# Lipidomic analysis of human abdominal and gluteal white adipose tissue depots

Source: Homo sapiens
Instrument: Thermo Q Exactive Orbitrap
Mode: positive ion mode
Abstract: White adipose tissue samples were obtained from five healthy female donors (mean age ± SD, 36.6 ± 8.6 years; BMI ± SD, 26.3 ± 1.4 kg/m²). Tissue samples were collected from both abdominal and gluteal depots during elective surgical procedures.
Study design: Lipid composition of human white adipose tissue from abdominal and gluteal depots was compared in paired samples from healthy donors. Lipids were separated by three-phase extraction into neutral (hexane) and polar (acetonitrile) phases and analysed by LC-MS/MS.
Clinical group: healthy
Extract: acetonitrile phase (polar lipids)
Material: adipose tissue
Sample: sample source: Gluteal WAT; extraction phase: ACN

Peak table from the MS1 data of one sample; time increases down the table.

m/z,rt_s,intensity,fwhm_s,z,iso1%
845.8011,1890,1.2e5,223,-,-
450.8966,1890,9.4e4,279,-,-
711.8239,1890,6.9e4,101,-,-
283.1526,1890,6.9e4,168,-,-
675.4161,1890,6.2e4,69,-,-
267.2324,1890,5.9e4,43,-,-
276.8790,1890,5.3e4,21,-,-
584.5261,1892,9.6e4,961,-,-
286.9078,1892,7.6e4,420,-,-
779.8118,1892,5.8e4,38,-,-
559.5182,1892,5.7e4,37,-,-
354.8951,1895,3.8e5,324,-,-
284.9107,1895,1.9e5,577,-,-
259.1910,1895,1.4e5,689,-,-
319.2252,1895,7.8e4,649,-,-
282.2798,1895,6.9e4,59,-,-
684.4906,1895,6.5e4,32,-,-
614.9031,1895,6.2e4,40,-,-
267.1582,1898,8.7e4,920,-,-
299.1474,1898,7.9e4,380,-,-
657.5872,1898,6.0e4,35,-,-
765.8383,1898,5.6e4,21,-,-
410.8572,1900,4.9e5,561,-,-
548.8296,1900,2.5e5,452,-,-
396.3679,1900,2.1e5,843,-,-
269.2481,1900,1.1e5,1273,-,-
558.5104,1900,6.1e4,83,-,-
864.7662,1903,2.6e5,979,1,64
419.2479,1903,2.5e5,857,-,-
892.7973,1903,1.7e5,971,-,-
592.5425,1903,1.0e5,724,-,-
891.7856,1903,1.0e5,181,-,-
862.7516,1903,9.6e4,686,-,-
333.3352,1903,7.5e4,144,-,-
808.7530,1903,7.3e4,263,-,-
546.9159,1903,7.1e4,282,-,-
659.5146,1903,6.6e4,53,-,-
586.8716,1903,6.2e4,75,-,-
557.4463,1905,1.0e5,801,-,-
252.0507,1905,9.5e4,537,-,-
832.2423,1905,7.0e4,56,-,-
697.8508,1905,6.9e4,59,-,-
341.2329,1905,6.6e4,577,-,-
307.1903,1905,6.5e4,34,-,-
504.3211,1905,6.4e4,50,-,-
818.7824,1908,1.9e5,218,-,-
270.2797,1908,1.3e5,732,-,-
253.1805,1908,1.2e5,492,-,-
627.2375,1908,6.5e4,48,-,-
391.3418,1908,6.4e4,56,-,-
687.2031,1908,6.0e4,50,-,-
908.7924,1908,5.7e4,34,-,-
357.2043,1908,5.7e4,48,-,-
265.2168,1911,1.2e5,873,-,-
537.1676,1911,7.8e4,69,-,-
436.8594,1911,6.5e4,48,-,-
370.2956,1911,6.5e4,45,-,-
731.8439,1911,6.4e4,13,-,-
442.3023,1913,2.1e5,646,-,-
454.2936,1913,1.1e5,1308,-,-
956.7552,1913,8.1e4,165,-,-
779.8115,1913,7.4e4,48,-,-
684.8044,1916,1.8e5,276,-,-
377.3271,1916,1.1e5,1014,-,-
430.2663,1916,4.8e4,13,-,-
488.9568,1919,1.6e5,247,-,-
767.7853,1919,7.6e4,292,-,-
409.3728,1919,6.1e4,35,-,-
270.3161,1919,6.0e4,27,-,-
646.3813,1921,3.1e5,843,-,-
309.2048,1921,2.0e5,902,-,-
267.1725,1921,1.5e5,1306,-,-
311.2570,1921,1.2e5,774,-,-
502.4114,1921,6.3e4,48,-,-
331.0028,1924,4.1e5,758,-,-
478.8449,1924,4.0e5,497,-,-
349.0608,1924,2.5e5,657,-,-
261.0774,1924,1.7e5,327,-,-
455.3143,1924,1.6e5,595,-,-
575.8486,1924,8.0e4,700,-,-
665.4616,1924,6.5e4,56,-,-
305.1730,1924,6.4e4,242,-,-
336.2386,1924,6.2e4,40,-,-
750.7949,1927,2.4e5,250,-,-
391.1080,1927,1.9e5,526,-,-
363.3112,1927,1.0e5,851,-,-
489.8770,1927,1.0e5,231,-,-
481.2851,1927,6.1e4,37,-,-
894.8109,1927,5.5e4,40,-,-
425.2159,1929,3.1e5,1020,-,-
659.2886,1929,1.7e5,335,-,-
385.2356,1929,1.6e5,553,-,-
888.7671,1929,1.2e5,229,-,-
337.2165,1929,8.8e4,457,-,-
879.7486,1929,7.7e4,74,-,-
683.6025,1929,6.4e4,16,-,-
711.8237,1929,6.4e4,24,-,-
475.4153,1929,6.3e4,29,-,-
395.2780,1929,5.4e4,35,-,-
251.0007,1932,2.8e5,619,-,-
618.3499,1932,2.3e5,809,-,-
257.1905,1932,1.3e5,465,-,-
1022.7447,1932,8.0e4,128,-,-
586.8714,1932,6.5e4,27,-,-
544.8923,1932,5.7e4,13,-,-
300.2174,1932,5.1e4,24,-,-
336.1294,1935,3.5e5,705,-,-
350.9878,1935,2.0e5,588,-,-
367.2467,1935,6.7e4,56,-,-
439.1514,1935,6.7e4,157,-,-
436.8596,1935,6.5e4,19,-,-
325.2003,1935,6.4e4,56,-,-
415.2735,1937,3.2e5,766,-,-
385.1549,1937,1.7e5,705,-,-
886.7693,1937,1.4e5,221,-,-
420.9689,1937,1.1e5,271,-,-
624.9319,1937,9.4e4,210,-,-
803.5449,1937,5.6e4,19,-,-
351.2527,1937,5.3e4,19,-,-
394.3025,1940,2.4e5,920,-,-
866.7812,1940,2.1e5,961,-,-
752.7918,1940,1.6e5,245,-,-
820.7797,1940,1.2e5,205,-,-
268.2124,1940,1.2e5,1135,-,-
906.7775,1940,9.4e4,35,-,-
470.3338,1940,8.6e4,700,-,-
518.8844,1940,8.4e4,146,-,-
726.6249,1940,5.5e4,19,-,-
905.7601,1940,5.5e4,24,-,-
490.8704,1943,4.2e5,266,-,-
480.8418,1943,2.7e5,468,-,-
453.3264,1943,1.8e5,1012,-,-
488.3595,1943,8.4e4,1263,-,-
426.2190,1943,7.6e4,327,-,-
341.0942,1943,7.2e4,66,-,-
282.2797,1943,6.5e4,29,-,-
558.8581,1945,3.6e5,247,-,-
614.8199,1945,3.5e5,308,-,-
412.8541,1945,3.3e5,508,-,-
682.8073,1945,3.1e5,276,-,-
709.8263,1945,1.7e5,279,-,-
337.2355,1945,1.1e5,651,-,-
352.9844,1945,9.0e4,197,-,-
335.2564,1945,7.1e4,120,-,-
613.5610,1945,6.5e4,40,-,-
418.3494,1945,6.3e4,21,-,-
654.8588,1945,6.2e4,48,-,-
641.8390,1948,2.2e5,292,-,-
954.7574,1948,1.2e5,221,-,-
913.7876,1948,1.0e5,234,-,-
381.2256,1948,9.7e4,340,-,-
679.3671,1948,7.2e4,27,-,-
585.4778,1948,5.9e4,24,-,-
348.9908,1951,2.1e5,537,-,-
311.9297,1951,1.8e5,337,-,-
777.8140,1951,1.7e5,229,-,-
379.9173,1953,4.9e5,268,-,-
626.8458,1953,3.2e5,215,-,-
340.3581,1953,2.1e5,505,-,-
371.3274,1953,7.8e4,785,-,-
601.5244,1953,6.6e4,40,-,-
896.7983,1956,5.2e5,82,-,-
651.8677,1956,5.0e5,21,-,-
719.8549,1956,4.7e5,16,-,-
765.8380,1956,4.6e5,11,-,-
365.1060,1956,4.5e5,13,-,-
299.1108,1956,4.5e5,913,-,-
964.7851,1956,4.0e5,16,-,-
365.2779,1956,4.0e5,16,-,-
787.8424,1956,3.8e5,16,-,-
343.2958,1956,3.6e5,327,-,-
799.8315,1956,3.5e5,11,-,-
833.8254,1956,3.5e5,11,-,-
855.8300,1956,3.4e5,16,-,-
1032.7728,1956,3.2e5,13,-,-
731.8437,1956,3.0e5,11,-,-
610.9160,1956,2.9e5,13,-,-
923.8167,1956,2.7e5,13,-,-
417.3462,1956,2.5e5,231,-,-
697.8506,1956,2.3e5,11,-,-
830.8086,1956,2.3e5,72,-,-
1168.7485,1956,2.3e5,11,-,-
1100.7593,1956,2.2e5,11,-,-
1059.7918,1956,2.1e5,11,-,-
991.8039,1956,2.0e5,16,-,-
745.3518,1956,2.0e5,11,-,-
294.2409,1956,2.0e5,24,-,-
898.7963,1956,1.7e5,72,-,-
342.3738,1956,1.6e5,691,-,-
711.3585,1956,1.5e5,11,-,-
479.2628,1956,1.4e5,266,-,-
651.3362,1956,1.4e5,202,-,-
966.7838,1956,1.4e5,27,-,-
261.1107,1956,1.3e5,293,-,-
258.1365,1956,1.3e5,82,-,-
556.9443,1956,1.2e5,210,-,-
623.3050,1956,1.1e5,255,-,-
291.1951,1956,8.4e4,1157,-,-
295.1524,1956,7.0e4,29,-,-
409.2719,1956,6.0e4,19,-,-
